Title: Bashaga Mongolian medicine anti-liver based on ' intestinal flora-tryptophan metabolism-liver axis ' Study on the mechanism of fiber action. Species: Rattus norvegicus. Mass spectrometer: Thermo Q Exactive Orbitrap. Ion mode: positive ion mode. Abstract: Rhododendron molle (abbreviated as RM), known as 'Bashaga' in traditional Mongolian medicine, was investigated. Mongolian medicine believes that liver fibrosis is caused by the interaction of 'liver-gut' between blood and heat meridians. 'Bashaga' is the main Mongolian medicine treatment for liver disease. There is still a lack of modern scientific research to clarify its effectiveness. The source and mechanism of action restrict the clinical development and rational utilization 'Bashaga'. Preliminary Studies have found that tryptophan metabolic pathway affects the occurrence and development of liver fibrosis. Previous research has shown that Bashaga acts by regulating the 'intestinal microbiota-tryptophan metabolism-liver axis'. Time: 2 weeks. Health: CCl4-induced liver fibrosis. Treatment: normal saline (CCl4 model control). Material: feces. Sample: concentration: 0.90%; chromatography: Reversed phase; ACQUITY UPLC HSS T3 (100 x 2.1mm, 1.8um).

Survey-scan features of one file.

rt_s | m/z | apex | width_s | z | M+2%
247 | 367.3323 | 9.8e5 | 9 | - | -
247 | 457.3681 | 6.7e5 | 11 | - | -
247 | 355.2476 | 4.9e5 | 15 | - | -
247 | 611.3436 | 4.3e5 | 26 | - | -
247 | 379.2466 | 2.6e5 | 33 | - | -
247 | 419.2422 | 1.8e5 | 20 | - | -
247 | 136.0620 | 1.3e5 | 87 | - | -
251 | 331.0814 | 1.7e6 | 7 | - | -
251 | 345.1336 | 6.8e5 | 9 | - | -
251 | 309.1600 | 6.3e5 | 9 | - | -
251 | 147.0442 | 3.5e5 | 9 | - | -
251 | 229.1436 | 3.0e5 | 9 | - | -
251 | 296.2302 | 2.3e5 | 20 | - | -
251 | 169.0497 | 1.1e5 | 124 | - | -
253 | 243.1018 | 1.7e6 | 9 | - | -
253 | 339.1706 | 1.7e6 | 9 | - | -
253 | 249.1851 | 1.0e6 | 11 | - | -
253 | 301.0707 | 4.7e5 | 9 | - | -
253 | 615.2335 | 4.7e5 | 11 | - | -
253 | 267.1957 | 4.0e5 | 15 | - | -
253 | 221.1174 | 3.5e5 | 11 | - | -
253 | 123.0443 | 3.3e5 | 11 | - | -
253 | 637.2158 | 2.9e5 | 13 | - | -
253 | 398.2387 | 2.7e5 | 9 | - | -
253 | 229.0398 | 2.7e5 | 11 | - | -
253 | 165.1276 | 2.2e5 | 15 | - | -
253 | 207.1017 | 2.1e5 | 11 | - | -
253 | 323.2219 | 1.9e5 | 22 | - | -
256 | 333.2425 | 1.8e6 | 9 | 1 | -
256 | 359.1492 | 1.2e6 | 9 | - | -
256 | 277.1435 | 1.1e6 | 9 | - | -
256 | 351.2532 | 7.0e5 | 9 | - | -
256 | 341.1749 | 4.6e5 | 9 | - | -
256 | 473.3629 | 4.6e5 | 11 | - | -
256 | 299.1271 | 3.6e5 | 15 | - | -
256 | 329.1386 | 2.8e5 | 9 | - | -
256 | 267.1594 | 2.6e5 | 9 | - | -
256 | 315.2320 | 2.4e5 | 13 | - | -
256 | 257.2264 | 2.4e5 | 9 | - | -
256 | 189.0912 | 1.1e5 | 15 | - | -
256 | 472.3142 | 1.0e5 | 11 | - | -
258 | 437.3016 | 1.5e6 | 9 | 1 | -
258 | 167.0705 | 1.1e6 | 13 | - | -
258 | 429.1182 | 1.1e6 | 9 | - | -
258 | 651.2410 | 1.0e6 | 9 | - | -
258 | 383.3272 | 9.8e5 | 11 | - | -
258 | 260.2586 | 8.4e5 | 9 | - | -
258 | 365.3164 | 8.2e5 | 11 | 1 | -
258 | 407.2795 | 8.0e5 | 11 | - | -
258 | 193.0862 | 7.2e5 | 13 | - | -
258 | 455.3516 | 6.5e5 | 11 | - | -
258 | 431.3158 | 6.3e5 | 13 | - | -
258 | 635.2097 | 6.0e5 | 6 | - | -
258 | 347.2218 | 5.9e5 | 9 | - | -
258 | 630.2547 | 5.3e5 | 9 | - | -
258 | 646.2858 | 5.2e5 | 9 | - | -
258 | 443.3163 | 4.2e5 | 33 | 1 | -
258 | 401.1598 | 4.0e5 | 13 | - | -
258 | 629.2593 | 3.7e5 | 9 | - | -
258 | 211.0967 | 3.6e5 | 13 | - | -
258 | 425.3052 | 3.4e5 | 13 | - | -
258 | 489.3209 | 3.2e5 | 37 | 1 | -
258 | 487.3051 | 3.1e5 | 17 | - | -
258 | 252.1231 | 3.0e5 | 13 | - | -
258 | 459.3109 | 3.0e5 | 20 | - | -
258 | 486.3280 | 2.8e5 | 11 | - | -
258 | 470.2753 | 2.7e5 | 22 | - | -
258 | 665.3357 | 2.3e5 | 9 | - | -
258 | 445.3319 | 2.2e5 | 13 | - | -
258 | 289.2161 | 1.6e5 | 9 | - | -
258 | 491.3366 | 1.5e5 | 11 | - | -
258 | 469.2963 | 1.5e5 | 41 | - | -
258 | 141.0912 | 1.4e5 | 33 | - | -
258 | 470.3347 | 1.3e5 | 46 | - | -
260 | 114.0918 | 1.5e6 | 89 | 1 | -
260 | 439.3196 | 1.0e6 | 11 | 1 | -
260 | 209.0810 | 9.6e5 | 9 | - | -
260 | 943.5259 | 8.7e5 | 7 | 1 | -
260 | 411.3258 | 7.3e5 | 9 | - | -
260 | 441.3728 | 5.3e5 | 11 | - | -
260 | 459.3476 | 4.5e5 | 17 | - | -
260 | 423.3620 | 4.1e5 | 11 | - | -
260 | 144.1385 | 3.7e5 | 9 | - | -
260 | 458.3347 | 3.0e5 | 9 | - | -
260 | 427.2671 | 2.8e5 | 11 | - | -
260 | 427.3557 | 2.7e5 | 13 | - | -
260 | 393.3146 | 2.6e5 | 7 | - | -
260 | 187.1484 | 2.0e5 | 17 | - | -
260 | 593.3330 | 1.6e5 | 22 | - | -
260 | 114.9648 | 1.1e5 | 52 | - | -
260 | 429.3363 | 1.1e5 | 24 | - | -
260 | 130.1542 | 1.0e5 | 11 | - | -
262 | 110.5222 | 9.3e5 | 41 | - | -
262 | 275.1278 | 8.2e5 | 7 | - | -
262 | 155.9937 | 6.9e5 | 48 | - | -
262 | 441.3369 | 6.5e5 | 26 | - | -
262 | 136.0217 | 6.4e5 | 13 | - | -
262 | 151.0755 | 6.3e5 | 9 | - | -
262 | 247.1330 | 4.3e5 | 11 | - | -
262 | 199.9756 | 3.2e5 | 35 | - | -
262 | 621.2305 | 2.5e5 | 15 | - | -
262 | 265.1441 | 2.0e5 | 7 | - | -
262 | 154.9968 | 1.2e5 | 28 | - | -
264 | 167.1433 | 1.8e6 | 7 | - | -
264 | 209.1538 | 1.7e6 | 11 | - | -
264 | 185.1538 | 1.7e6 | 7 | - | -
264 | 227.1643 | 8.0e5 | 7 | - | -
264 | 326.1051 | 7.9e5 | 9 | - | -
264 | 149.1327 | 7.8e5 | 11 | - | -
264 | 186.2219 | 2.6e5 | 9 | - | -
264 | 222.1126 | 2.6e5 | 20 | - | -
264 | 178.0501 | 1.1e5 | 20 | - | -
266 | 355.2458 | 1.6e6 | 15 | 1 | -
266 | 347.2583 | 1.5e6 | 13 | 1 | -
266 | 316.2848 | 8.3e5 | 9 | - | -
266 | 355.2955 | 6.9e5 | 9 | - | -
266 | 255.2109 | 6.4e5 | 13 | - | -
266 | 315.2531 | 6.2e5 | 13 | - | -
266 | 119.0859 | 5.1e5 | 9 | - | -
266 | 333.2636 | 4.3e5 | 15 | - | -
266 | 411.3607 | 3.6e5 | 20 | - | -
266 | 673.2896 | 3.5e5 | 9 | - | -
266 | 311.2368 | 3.4e5 | 17 | - | -
266 | 425.2749 | 3.0e5 | 9 | - | -
266 | 885.2423 | 2.6e5 | 7 | - | -
266 | 325.2739 | 2.5e5 | 20 | - | -
266 | 123.0799 | 2.3e5 | 15 | - | -
266 | 387.1826 | 2.0e5 | 15 | - | -
266 | 383.2772 | 2.0e5 | 24 | - | -
266 | 140.0820 | 1.9e5 | 15 | - | -
266 | 195.1019 | 1.9e5 | 9 | - | -
266 | 213.1486 | 1.8e5 | 20 | - | -
266 | 113.0714 | 1.3e5 | 15 | - | -
269 | 482.3304 | 1.0e6 | 11 | - | -
269 | 259.0966 | 6.1e5 | 9 | - | -
269 | 244.2637 | 5.1e5 | 9 | - | -
269 | 373.3062 | 4.6e5 | 9 | - | -
269 | 272.2586 | 3.4e5 | 15 | - | -
269 | 197.0812 | 2.3e5 | 11 | - | -
269 | 209.1175 | 1.2e5 | 11 | - | -
271 | 387.3583 | 1.3e6 | 9 | - | -
271 | 480.3148 | 9.2e5 | 11 | - | -
271 | 271.1153 | 7.5e5 | 9 | - | -
271 | 266.1601 | 2.4e5 | 9 | - | -
271 | 289.1798 | 2.1e5 | 41 | - | -
271 | 349.2377 | 2.1e5 | 13 | - | -
271 | 289.2525 | 2.1e5 | 13 | - | -
271 | 815.2877 | 2.0e5 | 9 | - | -
271 | 793.3066 | 1.9e5 | 9 | - | -
271 | 354.2500 | 1.6e5 | 28 | - | -
271 | 203.1067 | 1.5e5 | 20 | - | -
271 | 116.0710 | 1.4e5 | 92 | - | -
273 | 391.2844 | 2.0e6 | 9 | 1 | -
273 | 373.2740 | 1.8e6 | 13 | 1 | -
273 | 437.3415 | 1.0e6 | 9 | 1 | -
273 | 355.2633 | 1.0e6 | 13 | - | -
273 | 361.2851 | 9.4e5 | 9 | - | -
273 | 473.3266 | 8.7e5 | 20 | - | -
273 | 833.4654 | 3.4e5 | 13 | 1 | -
273 | 363.2167 | 2.7e5 | 11 | - | -
273 | 112.5201 | 2.7e5 | 70 | - | -
273 | 285.6645 | 2.5e5 | 9 | - | -
273 | 354.2125 | 2.0e5 | 9 | - | -
273 | 138.0551 | 1.6e5 | 198 | - | -
273 | 127.0505 | 1.1e5 | 74 | - | -
275 | 258.2430 | 3.6e5 | 11 | - | -
275 | 427.3215 | 3.4e5 | 13 | - | -
275 | 357.1699 | 2.5e5 | 11 | - | -
275 | 635.2877 | 2.2e5 | 11 | - | -
275 | 343.1179 | 1.7e5 | 13 | - | -
275 | 591.2202 | 1.6e5 | 13 | - | -
275 | 174.9536 | 1.4e5 | 57 | - | -
275 | 417.3366 | 1.1e5 | 18 | - | -
277 | 163.0391 | 5.4e5 | 9 | - | -
277 | 544.3694 | 2.5e5 | 11 | - | -
277 | 630.3329 | 2.5e5 | 13 | - | -
277 | 130.5335 | 1.9e5 | 52 | - | -
277 | 718.4215 | 1.2e5 | 13 | - | -
279 | 363.2532 | 1.3e6 | 11 | - | -
279 | 389.1960 | 6.5e5 | 9 | - | -
279 | 256.2637 | 4.0e5 | 9 | - | -
279 | 451.3208 | 2.3e5 | 22 | - | -
279 | 251.2007 | 1.8e5 | 17 | - | -
279 | 431.2795 | 1.8e5 | 9 | - | -
282 | 456.2806 | 8.2e5 | 11 | 1 | -
282 | 288.2898 | 7.3e5 | 18 | 1 | -
282 | 345.2426 | 5.5e5 | 11 | - | -
282 | 461.2357 | 3.8e5 | 13 | - | -
282 | 439.2540 | 2.7e5 | 9 | - | -
282 | 327.2319 | 2.4e5 | 9 | - | -
282 | 271.2057 | 1.5e5 | 17 | - | -
282 | 460.3274 | 1.4e5 | 15 | - | -
282 | 299.2370 | 1.2e5 | 9 | - | -
282 | 177.0912 | 1.1e5 | 17 | - | -
284 | 387.2531 | 9.5e5 | 13 | 1 | -
284 | 165.0913 | 8.8e5 | 9 | - | -
284 | 378.3115 | 6.0e5 | 9 | - | -
284 | 354.1912 | 5.5e5 | 9 | - | -
284 | 455.3160 | 4.9e5 | 11 | - | -
284 | 405.2638 | 4.9e5 | 11 | 1 | -
